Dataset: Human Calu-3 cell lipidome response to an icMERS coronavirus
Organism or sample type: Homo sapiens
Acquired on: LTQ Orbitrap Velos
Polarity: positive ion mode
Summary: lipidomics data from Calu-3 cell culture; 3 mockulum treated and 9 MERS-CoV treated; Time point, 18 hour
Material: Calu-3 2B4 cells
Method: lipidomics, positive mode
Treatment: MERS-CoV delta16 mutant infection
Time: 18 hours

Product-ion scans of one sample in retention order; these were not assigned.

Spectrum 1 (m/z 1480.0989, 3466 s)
strong (>30%): 720.5817 734.7019 746.7318 747.8019 760.6279
medium (5-30%): 732.6753 733.7841 736.6620 748.6825 761.7244 762.8236 774.7456 805.8623 903.7075 917.3821 943.7705 1333.9941 1420.2915 1421.2919
weak (<5%): 735.5552 759.8400 777.6343

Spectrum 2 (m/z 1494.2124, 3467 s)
strong (>30%): 746.7286 747.7175
medium (5-30%): 748.6947 760.7312 761.7501 762.7175 930.7882
weak (<5%): 929.7882 1434.1886

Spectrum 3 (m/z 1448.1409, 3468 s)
strong (>30%): 746.7306 747.7449 748.6937
medium (5-30%): 364.3727 704.7750 706.1837 706.9901 732.7885 744.6763 746.0349
weak (<5%): 603.6191 604.7552 702.8905 703.8315

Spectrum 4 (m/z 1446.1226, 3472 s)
strong (>30%): 603.6348 744.7943
medium (5-30%): 364.3986 561.5961 702.5394 744.1900 967.0007

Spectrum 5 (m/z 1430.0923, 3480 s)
strong (>30%): 390.2596 702.5316 728.5538 950.7742
medium (5-30%): 339.2673 364.2174 561.5231 587.6441
weak (<5%): 710.6354

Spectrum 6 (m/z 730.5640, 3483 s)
strong (>30%): 184.0733 339.2892 340.2926 341.2955
medium (5-30%): 390.2763 391.2801 392.2832

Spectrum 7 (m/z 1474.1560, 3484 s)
strong (>30%): 746.6868 772.6239 995.0210
medium (5-30%): 703.8395 728.4222 730.4996 732.9953 745.2620 773.4688 911.6874 1172.7983 1405.1080 1415.0929

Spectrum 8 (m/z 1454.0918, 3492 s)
strong (>30%): 392.2818 702.5663 752.5298
medium (5-30%): 361.2411 364.2217 561.5414 611.5369 734.6813 952.8038 974.8550
weak (<5%): 339.2815

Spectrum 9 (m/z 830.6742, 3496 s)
strong (>30%): 183.9737 631.6750 645.6741 689.7758 771.6437
medium (5-30%): 270.0817 470.3494 605.6840 647.7120 707.6188 772.7608 773.6492 787.7072 812.8952
weak (<5%): 668.7557 800.6810

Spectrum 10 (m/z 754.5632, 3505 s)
strong (>30%): 392.3553 393.3253 394.3195
medium (5-30%): 361.2904 362.2955 363.2985 736.6263
weak (<5%): 613.6974 735.6421

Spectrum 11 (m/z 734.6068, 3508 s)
strong (>30%): 184.0431 294.3671

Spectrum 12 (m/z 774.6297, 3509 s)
strong (>30%): 184.0734
medium (5-30%): 185.0768 186.0776 731.4992
weak (<5%): 164.0084 633.5222

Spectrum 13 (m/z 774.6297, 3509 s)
strong (>30%): 184.0298 731.5972
medium (5-30%): 185.0067 414.3508 633.6473 651.6686
weak (<5%): 186.0767

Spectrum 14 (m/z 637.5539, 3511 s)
strong (>30%): 307.2554 619.5942
medium (5-30%): 305.2561 311.2487 581.3445
weak (<5%): 289.3018 333.3028

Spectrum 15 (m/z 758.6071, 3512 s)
strong (>30%): 184.0202
medium (5-30%): 489.2596 504.3749 617.5956 659.5706 660.5960 698.5424

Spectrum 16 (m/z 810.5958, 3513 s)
strong (>30%): 146.9818 184.0733 605.5507 627.5319
medium (5-30%): 467.2535 751.5244 810.5983

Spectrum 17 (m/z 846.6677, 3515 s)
strong (>30%): 183.9650 661.6608 787.6318 788.6596
medium (5-30%): 663.7386 786.6896
weak (<5%): 660.8588 705.7526 828.8149

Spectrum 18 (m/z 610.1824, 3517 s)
strong (>30%): 221.0844 355.0701
medium (5-30%): 147.0657 149.0449 239.0951 266.9990 281.0513 285.0097 299.0619 400.9846 415.0369

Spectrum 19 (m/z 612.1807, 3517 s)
strong (>30%): 221.0842 355.0699 356.0702 357.0674
medium (5-30%): 149.0448 222.0850 223.0809 239.0950 266.9988 268.9958 281.0511 282.0518 283.0482 285.0094 286.0091 287.0066 299.0611 300.0616 301.0591 401.9847 402.9824 417.0343

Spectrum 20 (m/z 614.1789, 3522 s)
strong (>30%): 357.0674 358.0676 359.0654
medium (5-30%): 149.0447 151.0417 221.0842 222.0850 223.0808 268.9960 281.0509 282.0512 283.0481 285.0094 287.0067 301.0589 355.0699 356.0703 402.9813 403.9825 404.9797 417.0338 419.0330

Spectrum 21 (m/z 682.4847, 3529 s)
strong (>30%): 664.8538 665.5283
medium (5-30%): 241.2910 266.2634 283.3190 292.1814 315.2282 368.4269 371.3939 426.4063 430.3623 504.5163 536.6479 537.5649 538.5200 562.6619 573.6991 584.6635 623.5571 626.4539 663.7964 673.4741

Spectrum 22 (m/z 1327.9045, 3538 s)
strong (>30%): 608.4360 663.5137 664.4884 665.4526
medium (5-30%): 383.1458 439.2905 440.2480 495.2335 496.3900 497.3983 551.4081 552.3039 553.3420 607.4066 609.4100

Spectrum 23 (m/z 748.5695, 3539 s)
strong (>30%): 183.9988 607.5924
medium (5-30%): 185.0034 605.6255 606.6551

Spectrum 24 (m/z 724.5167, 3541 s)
strong (>30%): 361.3271 364.3110 681.5951
medium (5-30%): 183.9951 386.2958 577.6827 599.6121 600.6317 663.5138 665.6437 706.6390
weak (<5%): 583.6229 664.5450

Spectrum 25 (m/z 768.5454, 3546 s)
strong (>30%): 120.9661 164.0084 184.0735 605.5509 627.5322
medium (5-30%): 146.9819 441.2383 563.5405 585.5225 709.5154 725.5097
weak (<5%): 145.9979 250.2532 265.2527 443.2533 645.5428

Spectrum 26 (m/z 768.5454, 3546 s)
strong (>30%): 627.6692 709.6312 725.6208
medium (5-30%): 645.6848 708.6000
weak (<5%): 407.3759 588.7056 605.6813

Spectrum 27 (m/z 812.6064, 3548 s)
strong (>30%): 752.6743
medium (5-30%): 628.6562 629.6511 751.9404 753.5574
weak (<5%): 184.0002

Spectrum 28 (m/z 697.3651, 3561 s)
strong (>30%): 323.3261 680.2490
medium (5-30%): 305.3251 340.0278

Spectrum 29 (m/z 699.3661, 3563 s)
strong (>30%): 323.2925 324.2980 682.2729
medium (5-30%): 280.2551 281.2585 294.3641 305.3638 306.3462 340.0133 341.1446 342.0893 680.7739
weak (<5%): 312.1350 679.5605

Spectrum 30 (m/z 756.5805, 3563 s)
strong (>30%): 363.2896 364.2925 365.2955
medium (5-30%): 146.9818 184.0734 392.2933 393.2958 394.2985 697.5153
weak (<5%): 391.3209 551.5443 756.5894

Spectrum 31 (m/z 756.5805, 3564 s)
strong (>30%): 364.3010 392.3211 393.2839 394.2855
medium (5-30%): 363.3043 365.2841 615.6277 697.5594 737.6903 738.6326
weak (<5%): 366.2855 391.3829

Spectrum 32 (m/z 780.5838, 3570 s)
strong (>30%): 388.3711 392.3840 393.3699 394.3678 418.4164 639.6833 721.6191 762.7117
medium (5-30%): 363.3727 387.3914 389.3618 390.3494 391.4164 420.4063 421.4075 422.3931 761.7048
weak (<5%): 360.3237 736.6557

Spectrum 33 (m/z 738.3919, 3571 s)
strong (>30%): 695.5416
medium (5-30%): 294.2737 295.2673 378.3617 400.2953
weak (<5%): 597.5677

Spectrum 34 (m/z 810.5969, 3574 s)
strong (>30%): 146.9817 184.0733 605.5503 627.5316
medium (5-30%): 467.2533 751.5236 810.5985

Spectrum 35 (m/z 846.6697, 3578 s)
strong (>30%): 661.7059
medium (5-30%): 184.0891 705.7161 787.6619 788.7049 803.5778

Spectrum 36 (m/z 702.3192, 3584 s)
strong (>30%): 364.2632
medium (5-30%): 339.2974 684.6019
weak (<5%): 392.3668

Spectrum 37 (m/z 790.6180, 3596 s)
strong (>30%): 184.0732
medium (5-30%): 124.9996 146.9816 185.0767 186.0775

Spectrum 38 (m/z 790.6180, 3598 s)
strong (>30%): 387.2963 406.3328 432.3431 607.6251
medium (5-30%): 183.9785 184.9832 185.9702 361.2908 605.6017 606.6740 651.6459 733.5905 774.6582
weak (<5%): 668.6814

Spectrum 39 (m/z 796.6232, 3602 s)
strong (>30%): 184.0304 655.6788 736.6633
medium (5-30%): 654.7545 737.6293
weak (<5%): 752.6243

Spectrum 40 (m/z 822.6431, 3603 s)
strong (>30%): 184.0087 681.6441
medium (5-30%): 762.6561 763.6708

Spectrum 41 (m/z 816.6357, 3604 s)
strong (>30%): 184.0039 631.6525
medium (5-30%): 185.0152 186.0037 757.6177 773.6459 798.6841
weak (<5%): 675.7325

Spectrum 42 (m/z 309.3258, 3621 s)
strong (>30%): 221.1373 291.2880 292.2894
medium (5-30%): 111.0051 149.1107 153.0104 169.1044 183.0467 210.2567 227.0751 249.2166 251.2659 265.1889 267.2489 274.1826 293.3175

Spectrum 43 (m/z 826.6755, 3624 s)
strong (>30%): 184.0732
medium (5-30%): 120.9660 164.0083 185.0767 186.0776 222.0138 685.5504 783.5294
weak (<5%): 487.2189

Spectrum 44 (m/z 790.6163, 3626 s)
strong (>30%): 183.9955 605.6097
medium (5-30%): 184.9975

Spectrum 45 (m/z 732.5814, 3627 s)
strong (>30%): 184.0734 339.2894 340.2928 341.2957 367.3210 368.3243 369.3269
medium (5-30%): 95.0853 364.2617 365.2649 392.2920 393.2959 394.2988
weak (<5%): 266.2846 267.2879 295.3182 366.2670

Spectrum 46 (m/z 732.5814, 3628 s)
strong (>30%): 364.3216 365.2914 366.2877 368.3562 392.3565 393.3285 394.3296 714.6516
medium (5-30%): 184.0177 339.3231 340.3310 341.3246 367.3360 369.3513 713.6965
weak (<5%): 419.4140 591.7325

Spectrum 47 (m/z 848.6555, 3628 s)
strong (>30%): 848.6586
medium (5-30%): 184.0734

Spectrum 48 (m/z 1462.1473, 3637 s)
strong (>30%): 590.4606 730.5758 731.5808 732.7652
medium (5-30%): 392.2897 393.3584 463.3688 591.8886 743.6837 746.8605 773.0189 859.6837 1035.6194 1261.2791 1290.6638 1401.3157 1402.6205 1444.6984

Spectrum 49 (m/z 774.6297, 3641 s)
strong (>30%): 184.0090
medium (5-30%): 184.9911 505.4297 731.5800

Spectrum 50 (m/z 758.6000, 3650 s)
strong (>30%): 184.0734
medium (5-30%): 339.2896 340.2928 341.2958 367.3210 368.3244 369.3270

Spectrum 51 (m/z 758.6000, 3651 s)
strong (>30%): 183.9867 390.3316 391.3183 392.3045 418.3779 419.3495 420.3417 617.6379 740.7167
medium (5-30%): 339.2780 340.2930 341.2773 365.3126 367.3569 368.3638 369.3655 589.5859 739.7360
weak (<5%): 364.2956 447.4317 448.3756

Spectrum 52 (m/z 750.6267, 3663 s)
strong (>30%): 184.0238
medium (5-30%): 185.0062 186.0110 626.7084

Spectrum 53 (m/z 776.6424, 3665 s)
strong (>30%): 183.9552 652.6403
medium (5-30%): 184.9506

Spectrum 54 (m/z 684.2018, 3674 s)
strong (>30%): 221.0845 341.0179 355.0703 359.0287 429.0886
medium (5-30%): 147.0657 149.0449 207.0325 223.0638 225.0431 239.0950 266.9991 281.0513 285.0098 299.0621 400.9848 475.0030
weak (<5%): 418.9955

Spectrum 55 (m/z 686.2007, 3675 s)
strong (>30%): 149.0447 221.0843 225.0433 341.0174 342.0179 343.0153 355.0700 356.0704 357.0676 359.0283 361.0257 429.0881 430.0888 431.0866
medium (5-30%): 147.0654 222.0844 223.0801 239.0949 281.0508 360.0292 402.9820 477.0012

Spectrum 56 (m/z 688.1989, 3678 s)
strong (>30%): 149.0448 221.0840 223.0798 341.0174 342.0173 343.0154 344.0157 345.0127 357.0671 361.0255 362.0271 431.0860
medium (5-30%): 222.0850 225.0434 227.0396 283.0486 355.0688 358.0681 359.0594 360.0285 363.0233 433.0852

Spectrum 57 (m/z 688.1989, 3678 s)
strong (>30%): 431.1130 432.1114 433.1034
medium (5-30%): 341.0359 342.0271 343.0912 344.0555 345.0142 355.1573 356.1527 357.0727 358.0881 359.0571 429.1281 430.1082 671.3526

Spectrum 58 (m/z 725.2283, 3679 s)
strong (>30%): 361.2547 364.3159 681.4595
medium (5-30%): 270.2569 362.3072 365.3034 578.6532 600.6649 601.6120 627.6522 666.4508 682.6048 706.6581 707.6633
weak (<5%): 351.4266 667.5177 708.6383

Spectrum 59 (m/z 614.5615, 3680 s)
strong (>30%): 314.3151 340.3513 579.6465 597.6674
medium (5-30%): 313.3292 315.3012 339.3592 341.3419 596.8133
weak (<5%): 595.9656

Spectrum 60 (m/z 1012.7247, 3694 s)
strong (>30%): 1012.7271
medium (5-30%): 850.6741
weak (<5%): 851.6782
